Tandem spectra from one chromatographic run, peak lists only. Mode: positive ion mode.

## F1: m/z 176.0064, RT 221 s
(97.9961, 64)
(98.9910, 7)
(106.9998, 72)
(107.9944, 5)
(116.0054, 100)
(117.0050, 10)
(125.0130, 13)
(137.0003, 53)
(137.9996, 8)
(138.9995, 5)
(146.0086, 75)
(147.0081, 12)
(148.0019, 5)
(155.0155, 5)

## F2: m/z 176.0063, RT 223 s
(97.9952, 59)
(99.9892, 7)
(106.9161, 5)
(106.9999, 92)
(107.9983, 14)
(108.9949, 4)
(116.0056, 100)
(117.0006, 8)
(125.0114, 22)
(136.9315, 4)
(137.0004, 70)
(137.9998, 17)
(146.0079, 68)
(147.0066, 16)

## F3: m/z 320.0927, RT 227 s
(134.9733, 7)
(162.9729, 100)
(164.9677, 7)
(180.9834, 31)
(181.9902, 6)
(182.9877, 7)
(198.9937, 10)
(240.9865, 54)
(241.9765, 6)
(241.9989, 15)
(242.0779, 8)
(251.0268, 8)
(258.9911, 6)
(320.0919, 6)

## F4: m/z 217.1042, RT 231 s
(97.9947, 17)
(106.9990, 47)
(107.9925, 14)
(108.9974, 11)
(116.0054, 65)
(117.0062, 13)
(136.9990, 78)
(137.9950, 20)
(140.0136, 11)
(146.0061, 100)
(147.0038, 15)
(159.0028, 14)
(176.0092, 15)
(217.1059, 38)

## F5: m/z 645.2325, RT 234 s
(335.9993, 20)
(337.0529, 7)
(374.0667, 8)
(375.0339, 8)
(390.0504, 9)
(391.0439, 8)
(391.0721, 7)
(392.0657, 75)
(393.0602, 20)
(446.1176, 11)
(448.1277, 100)
(449.1241, 27)
(450.1111, 13)
(485.1261, 8)

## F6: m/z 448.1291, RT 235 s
(220.9838, 12)
(278.9807, 14)
(293.9901, 14)
(322.0655, 12)
(335.0067, 21)
(335.9791, 13)
(336.0059, 18)
(349.0450, 15)
(350.0489, 14)
(373.0189, 13)
(392.0511, 20)
(392.0645, 32)
(393.0589, 12)
(448.1279, 100)

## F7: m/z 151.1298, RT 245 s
(108.0199, 17)
(108.0809, 9)
(109.0066, 9)
(134.0962, 46)
(135.1034, 100)
(136.1067, 15)
(138.0236, 7)
(151.1320, 32)

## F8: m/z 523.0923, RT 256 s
(254.0746, 5)
(278.9732, 9)
(279.0414, 6)
(280.0413, 6)
(332.0455, 6)
(336.0017, 25)
(347.0182, 6)
(350.0547, 11)
(392.0646, 44)
(393.0209, 7)
(393.0590, 7)
(446.1329, 16)
(448.1302, 100)
(449.1311, 13)

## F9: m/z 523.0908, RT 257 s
(273.0522, 10)
(334.9897, 12)
(335.9978, 21)
(345.0141, 19)
(350.0296, 8)
(350.0622, 8)
(359.0253, 7)
(360.9897, 7)
(374.0453, 11)
(390.0642, 8)
(392.0656, 77)
(446.1276, 16)
(448.1269, 100)
(449.1157, 19)

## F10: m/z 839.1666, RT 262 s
(273.0740, 100)
(274.0780, 20)
(295.0576, 35)
(296.0647, 12)
(311.0149, 20)
(329.0285, 16)
(347.0367, 23)
(365.0462, 14)
(428.0783, 52)
(564.1194, 17)
(564.6171, 15)
(583.0920, 16)
(584.1028, 10)
(601.1094, 18)

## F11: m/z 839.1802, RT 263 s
(273.0742, 100)
(274.0792, 25)
(295.0576, 33)
(311.0190, 13)
(329.0287, 11)
(347.0418, 17)
(365.0523, 11)
(428.0769, 41)
(429.0863, 10)
(564.1190, 17)
(564.6034, 13)
(583.0396, 11)
(583.0928, 16)
(601.1001, 25)

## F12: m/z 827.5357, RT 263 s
(273.0735, 100)
(274.0763, 13)
(275.0613, 9)
(425.2620, 36)
(426.2760, 12)
(567.1035, 16)
(568.0750, 15)
(568.1103, 9)
(569.1169, 17)
(570.0777, 10)
(585.1007, 15)
(585.1164, 29)
(586.0750, 17)
(586.1226, 16)

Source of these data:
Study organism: Fungi
Mass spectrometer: maXis
Study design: A collection of fungal isolates from varied environments profiled by LC-MS on a maXis instrument for the GNPS platform.
Run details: method: maXis
Data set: Fungi Collection
